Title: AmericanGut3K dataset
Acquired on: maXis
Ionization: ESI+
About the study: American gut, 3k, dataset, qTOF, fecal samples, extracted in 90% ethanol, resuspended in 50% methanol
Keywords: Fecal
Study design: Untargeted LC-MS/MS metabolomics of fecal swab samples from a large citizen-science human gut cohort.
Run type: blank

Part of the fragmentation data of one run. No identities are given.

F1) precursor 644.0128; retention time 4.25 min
165.0724 6
170.9232 5
177.0932 4
268.9958 4
392.8021 7
392.9719 4
414.4549 5
431.1571 6
433.0529 5
445.0278 11
446.7970 6
455.9851 4
474.8340 4
477.6655 5
493.9932 5
509.2114 5
518.8876 5
582.0304 5
583.0076 4
598.9698 6
601.0457 4
602.0164 8
603.1870 5
606.5541 5
622.0341 7
641.0037 14
642.0096 5
644.0133 100

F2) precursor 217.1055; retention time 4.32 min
112.9884 5
161.1323 7
162.9022 5
166.9500 10
169.9444 8
176.1459 6
177.0032 5
208.0556 7
215.0911 5
217.1040 100

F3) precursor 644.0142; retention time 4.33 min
200.9920 6
207.2109 6
242.0080 6
263.2310 6
276.8597 7
311.0357 7
373.9568 6
375.9209 8
377.0707 6
426.9514 6
449.9091 6
462.7124 6
531.0023 8
534.4432 6
540.0010 8
540.0287 7
550.9870 9
559.8675 6
573.0096 8
582.8249 7
586.3346 7
592.2859 6
602.0255 8
617.0106 6
622.0264 10
637.8657 6
641.0040 15
644.0103 100

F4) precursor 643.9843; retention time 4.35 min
232.9500 48
246.8765 64
256.9249 67
266.9443 52
290.1774 88
323.0444 60
326.1713 50
341.1076 67
350.0337 45
358.7531 90
371.9692 57
386.2391 100
404.0755 45
452.8345 60
472.9460 50
484.2033 45
502.9206 88
507.3738 67
518.9352 67
525.1508 74
551.8961 55
556.9783 50
565.5612 55
568.2944 57
597.0276 48
602.0302 50
611.0104 83
624.1355 50

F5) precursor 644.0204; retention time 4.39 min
157.0029 3
167.1182 4
228.9022 5
235.0534 5
253.0478 5
257.0409 5
273.0097 5
290.9106 4
365.0009 9
373.0616 4
408.9187 4
422.0185 6
427.9700 3
435.0066 5
442.5145 7
463.1021 3
478.9914 5
554.4509 4
558.8228 4
593.1077 3
597.0082 9
602.0208 6
609.6765 6
611.1558 4
620.0686 3
640.9953 14
641.5142 6
644.0138 100

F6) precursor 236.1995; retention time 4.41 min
93.0681 5
133.1041 16
147.1158 12
150.1259 9
153.1096 7
173.0564 5
193.0847 6
193.1137 7
219.1736 15
230.8981 5
236.2007 100

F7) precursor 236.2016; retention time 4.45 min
121.1028 5
124.1144 5
129.0686 4
131.0858 5
133.1002 12
134.9991 5
147.1146 5
150.1197 5
151.1337 4
153.0903 3
154.1035 5
161.0414 4
171.0531 5
176.1357 6
188.9660 3
196.9029 5
199.0253 5
201.1592 6
205.1599 6
207.0406 4
214.9885 5
217.1250 4
223.1091 5
225.0076 7
236.2017 100

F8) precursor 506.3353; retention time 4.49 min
129.0527 6
179.0337 7
192.8892 7
198.9968 6
277.1943 9
282.8802 8
292.0429 9
318.1189 9
329.1516 7
337.1371 8
341.1280 9
364.9630 8
374.8264 10
378.8272 7
398.1270 6
431.0892 5
437.0414 6
448.8562 10
449.2444 6
475.0758 12
475.8048 12
491.0490 6
503.4051 9
503.9836 9
506.3374 100

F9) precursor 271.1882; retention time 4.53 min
103.0790 7
120.9767 10
162.0981 8
229.1080 9
230.9476 7
245.1270 6
247.0820 8
249.1036 6
254.2429 9
259.0830 10
271.1869 100

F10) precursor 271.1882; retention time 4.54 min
119.0862 6
121.1036 8
129.0677 4
135.1173 5
160.0004 7
175.0600 5
212.2316 6
212.8717 9
230.1501 5
237.0709 4
252.1858 5
256.1266 6
271.1880 100

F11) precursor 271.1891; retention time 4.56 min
147.1044 6
154.9705 5
170.9883 6
197.9746 5
216.0996 4
220.8886 5
229.0696 6
230.0818 5
231.8774 5
235.1755 7
243.0739 5
247.0986 8
251.7220 4
271.1887 100

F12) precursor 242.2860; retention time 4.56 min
129.1006 8
135.9726 9
142.1591 8
181.1240 11
201.0552 6
225.1386 8
242.2883 100

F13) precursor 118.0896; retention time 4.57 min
91.0542 100
94.9430 32

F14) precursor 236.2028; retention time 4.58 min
95.0479 4
133.1021 12
150.1329 9
162.1295 3
166.8674 3
177.1120 4
206.0742 5
219.1669 3
236.2025 100

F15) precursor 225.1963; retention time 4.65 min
97.1036 4
100.1104 11
121.0650 4
130.0676 7
143.1159 14
150.0674 6
155.9736 5
161.9768 7
165.0941 6
167.1048 3
208.0513 4
208.1425 8
218.9574 6
220.8694 3
225.1974 100

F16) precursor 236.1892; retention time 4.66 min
93.0701 37
119.0744 56
133.1027 53
138.1326 100
141.9599 41
148.1154 39
149.0598 42
150.1299 54
156.9811 42
167.0572 51
195.0620 39
215.0578 54
218.1796 54
219.1256 39
219.1859 76
233.0718 36
234.1847 29

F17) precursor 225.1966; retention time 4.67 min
82.0657 9
98.0628 12
100.1098 10
113.9632 7
135.1206 6
159.9695 12
165.1297 20
167.9673 9
174.0419 11
197.0712 6
197.1246 12
205.0744 10
209.1421 9
217.0881 15
225.1980 100

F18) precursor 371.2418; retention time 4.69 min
113.0938 31
124.0872 39
193.0411 40
195.0815 43
203.9600 24
246.9254 36
248.9177 24
267.9378 26
271.9345 68
283.0883 29
303.9171 37
308.9719 32
313.9414 54
317.9592 26
318.9955 33
322.0554 32
323.1642 33
328.6658 56
334.0303 26
339.0085 44
347.7169 30
348.0164 29
352.1496 56
355.9489 24
358.0151 38
360.0199 25
369.1742 25
371.2432 100

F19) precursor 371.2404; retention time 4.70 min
181.1021 22
193.0961 31
212.8942 19
220.0089 24
224.9389 28
225.0377 17
227.9726 38
229.0719 18
229.9236 19
241.1894 24
246.9258 21
247.9234 20
250.9188 34
271.9309 26
278.9625 23
288.9872 21
291.1761 18
309.1662 25
309.9582 31
313.1952 26
316.1172 29
316.7768 30
328.0278 19
330.0023 24
332.9432 22
344.2192 25
348.6863 26
371.2426 100

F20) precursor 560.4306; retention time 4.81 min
117.0920 68
159.1385 8
175.1325 50
176.1473 10
233.1713 13
235.1847 9
252.8883 8
291.2154 8
304.9720 8
306.7938 10
340.9344 9
349.2206 6
349.2544 9
350.2557 9
367.2571 13
379.9725 9
387.0354 8
389.2596 11
500.9067 7
501.7905 8
510.5045 7
524.0747 9
541.3951 100
542.3918 38
544.4111 15
558.0736 9
558.4197 79
560.4274 9

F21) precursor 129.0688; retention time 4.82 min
86.0955 9
106.9640 6
112.0760 8
129.0690 100

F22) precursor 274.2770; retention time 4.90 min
156.9793 66
210.9489 49
215.0666 100
223.0486 56
233.1389 66
244.7863 39
250.1256 95
256.2656 63

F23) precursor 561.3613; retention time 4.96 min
186.8654 6
199.0000 9
203.1020 5
257.8097 6
290.0938 6
309.9276 8
322.9759 9
327.0242 7
350.0523 6
369.1945 6
389.0003 8
397.2082 6
417.8712 8
419.8468 4
442.8054 5
462.7953 4
472.2059 4
481.0906 4
483.0095 8
505.9053 6
515.0057 6
524.4611 8
536.9770 6
537.0544 5
542.8896 5
555.6021 6
558.9179 7
561.3630 100

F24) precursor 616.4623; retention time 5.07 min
117.0911 44
175.1335 22
186.9637 21
204.9704 21
212.9179 40
229.9231 19
233.1791 20
241.9456 35
243.9401 31
245.9375 100
246.9197 32
247.9328 57
254.9288 29
267.9413 27
269.9372 24
287.9475 25
288.9340 24
289.9478 33
331.9554 51
351.9612 33
393.9630 21
415.9759 20
455.9906 19
475.9943 25
477.9987 27
540.0063 41
599.4308 26
616.4705 86

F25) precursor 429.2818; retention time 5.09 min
97.1038 8
188.9158 9
195.1021 10
222.0159 8
233.0902 8
234.0681 9
237.1112 6
260.1644 10
267.1644 10
278.0421 8
285.0170 6
291.2407 7
331.9644 6
350.9435 7
353.0056 6
355.1174 6
358.7910 7
362.9097 5
377.4385 6
387.2387 6
393.2520 7
398.0758 5
427.2880 7
429.2836 100

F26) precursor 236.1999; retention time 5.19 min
105.0740 8
122.1045 4
132.0900 8
133.1019 15
138.1374 4
149.1168 6
150.1237 4
160.0957 4
165.1286 5
172.9446 4
189.1224 5
202.0969 6
206.9784 5
211.9111 4
219.1676 6
231.9449 4
236.2008 100

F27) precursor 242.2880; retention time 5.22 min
83.9271 7
99.1154 6
101.0466 7
123.1240 8
157.0662 6
182.1571 6
223.1777 10
225.1286 9
242.2850 100

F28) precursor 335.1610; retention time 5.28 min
137.0930 7
159.1098 6
162.0999 9
178.1001 10
217.1010 7
227.2058 6
289.1088 6
289.8957 5
296.1334 7
297.8868 9
302.1875 11
305.1485 5
325.1520 9
331.9935 7
335.1620 100

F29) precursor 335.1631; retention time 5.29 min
121.0636 7
135.1163 4
165.0542 10
200.9423 4
227.0717 7
229.1061 5
252.9662 4
261.1159 3
261.2213 4
273.1433 4
277.0449 6
287.1938 3
292.1288 7
305.1034 5
306.8882 4
317.2151 3
319.2928 3
326.9072 5
331.0098 5
335.1639 100

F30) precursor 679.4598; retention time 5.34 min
136.9738 6
157.0024 7
157.0432 7
233.1758 7
339.2298 4
355.0217 5
356.1778 8
374.0938 6
398.0388 5
410.0308 4
423.1781 7
450.1189 5
452.0377 6
467.0482 9
477.1519 5
527.8605 4
555.0527 5
559.1064 5
601.1113 5
623.0396 5
634.0045 5
634.8786 4
640.1923 8
649.0210 5
657.0411 8
659.1158 8
676.0064 4
679.4696 100

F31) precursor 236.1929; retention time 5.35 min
103.0326 22
103.0718 20
105.0684 26
109.0624 20
122.1064 19
133.1035 100
145.1016 24
147.0064 22
147.1180 40
151.1375 20
173.9482 17
179.0192 21
191.1756 22
206.1136 19
219.1774 36
224.9561 31

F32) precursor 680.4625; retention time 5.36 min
135.1194 11
159.0926 19
183.0386 11
220.0087 11
222.8995 8
229.1040 7
239.0241 8
244.9903 7
306.9893 9
329.0562 11
339.8894 10
350.0661 9
399.0629 13
467.1244 9
472.9120 6
484.9982 14
525.3219 7
550.7598 8
565.9972 10
607.9183 11
614.2089 7
622.8511 8
657.0615 12
658.0101 8
658.9722 6
669.7226 16
678.5933 7
680.4667 100

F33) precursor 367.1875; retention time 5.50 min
155.0515 7
173.0788 6
197.9755 7
233.1890 6
249.0755 9
289.2512 4
321.0160 7
327.1532 4
365.1774 13
365.2417 11
367.1864 100

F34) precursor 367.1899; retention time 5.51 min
107.9656 6
126.0542 9
156.9710 8
161.0948 6
186.1037 4
218.8900 6
224.9354 5
230.1509 7
242.8458 5
243.0647 6
279.9554 5
302.9918 7
308.9398 7
336.8638 9
350.2772 7
352.1763 7
367.1880 100

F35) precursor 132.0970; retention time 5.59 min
86.0960 100
90.9015 11

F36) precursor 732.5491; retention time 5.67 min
95.0501 8
117.0918 30
133.0989 8
135.9910 9
137.0627 10
138.0549 9
175.1324 26
184.0643 9
193.0438 8
233.1703 17
248.8264 8
266.1380 7
309.2250 10
330.1980 8
403.0565 7
443.1512 8
465.2928 7
465.3779 7
478.9302 8
485.2470 7
488.0628 8
497.2410 11
596.8879 7
690.0432 7
715.5125 17
715.5693 9
729.1072 11
732.5530 100

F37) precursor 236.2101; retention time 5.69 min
105.0684 58
115.0497 52
125.0325 32
137.0121 55
148.9931 30
150.1292 50
190.1424 28
199.0486 38
202.8222 63
212.9175 40
219.1738 100
229.9225 53

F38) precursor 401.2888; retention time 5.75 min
115.9560 13
134.1049 10
163.1172 8
177.9770 10
179.1192 13
181.0393 10
184.9622 5
210.0825 6
212.8742 7
229.9226 17
237.9021 6
243.1214 7
249.9189 11
268.0970 7
300.9936 7
316.8885 11
318.0820 6
325.9948 8
355.9506 5
356.9855 9
367.0017 8
368.9958 9
377.9984 8
387.9482 9
399.2364 6
401.2856 100

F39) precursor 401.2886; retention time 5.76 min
80.9485 7
115.9537 6
133.9699 16
140.9378 8
155.0863 4
157.0161 9
178.9317 5
178.9972 5
217.9720 4
229.9224 6
262.2321 7
272.9218 3
281.8466 4
338.0757 3
339.2041 4
356.1003 5
357.0534 4
366.9998 19
377.0043 12
379.8885 6
399.1291 3
399.2555 6
399.3252 6
401.2888 100

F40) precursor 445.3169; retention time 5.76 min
118.9954 7
129.0683 7
142.9501 8
155.0000 7
156.8830 8
209.0935 7
231.0619 6
243.1310 7
262.1553 7
267.1423 9
301.0521 6
304.8959 6
326.2312 5
327.0788 9
363.2306 8
382.9919 10
399.3365 10
401.2524 14
402.2211 10
412.1274 7
420.8134 6
422.6844 7
427.9585 8
441.6687 5
445.3127 100

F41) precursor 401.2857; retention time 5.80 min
117.9616 5
133.9727 7
136.0641 6
185.9432 4
189.1593 5
206.0040 9
213.2335 11
215.9926 6
221.1133 5
227.9907 6
243.1206 7
252.9642 6
264.0531 7
264.9248 7
274.1000 7
297.0666 4
303.9772 6
305.2033 7
318.9871 5
321.9713 6
361.0655 6
368.3911 6
377.0137 4
378.0067 10
384.0406 4
385.1911 5
399.1286 7
401.2837 100

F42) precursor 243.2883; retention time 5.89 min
131.0843 22
181.1174 24
200.1271 24
240.8273 15
243.2897 100

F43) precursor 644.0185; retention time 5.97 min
134.0795 7
280.0167 6
367.3948 5
370.0994 16
376.7798 8
378.2216 7
396.9033 6
456.0341 6
456.8786 8
580.8665 6
597.0440 9
603.5368 7
615.5070 13
626.1123 5
639.3665 6
644.0172 100

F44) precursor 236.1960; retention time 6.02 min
90.9784 48
117.0705 44
122.0960 96
123.0792 80
124.0873 52
131.0706 50
133.1012 100
147.1179 63
159.1184 94
166.0840 96
172.9869 41
176.1377 54
179.1075 57
192.1363 65
199.1089 72
219.1677 83

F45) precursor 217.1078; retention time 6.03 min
90.0123 7
144.0893 8
184.1219 10
211.9924 7
214.9446 9
217.1048 100

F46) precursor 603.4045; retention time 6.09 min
80.9455 5
124.0865 7
163.1127 8
204.1286 8
289.9504 7
322.2146 10
332.8046 7
339.2237 10
403.2348 7
415.9510 7
416.9277 5
433.1789 9
469.0579 10
528.2887 5
531.0142 7
549.7433 6
554.0129 6
557.2043 7
559.2023 5
561.3759 8
572.1159 5
574.0205 7
588.8127 6
592.9907 11
597.9990 7
601.0599 6
601.4438 7
603.4111 100

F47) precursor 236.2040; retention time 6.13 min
90.0881 7
91.0599 8
105.0699 6
116.9988 4
133.1018 11
151.0405 6
201.1647 7
207.0481 3
212.9520 6
218.1913 5
236.2031 100

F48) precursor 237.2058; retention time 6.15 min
105.0678 48
119.0842 32
121.0995 29
123.0833 34
133.1029 26
147.1163 27
148.1244 33
150.1261 49
151.1285 58
165.0934 53
181.0873 30
189.1705 47
219.1704 45
220.1696 48
221.1587 32
237.2036 100

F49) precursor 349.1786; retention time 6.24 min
113.0952 5
125.0333 7
132.0945 11
169.1014 7
195.1206 6
197.1358 9
208.1092 4
217.0854 7
219.0204 6
219.1739 6
241.0755 6
241.1228 5
251.0810 6
280.8892 6
288.2540 9
295.2378 6
297.0572 7
305.8635 6
327.1552 5
330.2902 10
333.2917 5
342.8688 4
349.1761 100

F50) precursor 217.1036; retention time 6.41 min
135.9266 6
158.0800 8
210.0108 7
217.1067 100

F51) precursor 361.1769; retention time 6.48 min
123.1162 5
133.0814 4
135.1148 3
233.1301 4
265.9122 3
274.1245 5
303.0713 2
314.0138 3
314.9504 3
319.1855 3
327.2442 3
343.2406 4
361.1760 100
